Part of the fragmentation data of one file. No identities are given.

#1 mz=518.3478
peak_mz | I(rel)
144.1021 | 100
135.1169 | 2
135.0806 | 2
130.0862 | 2
126.0914 | 5
121.1012 | 3
112.0758 | 13
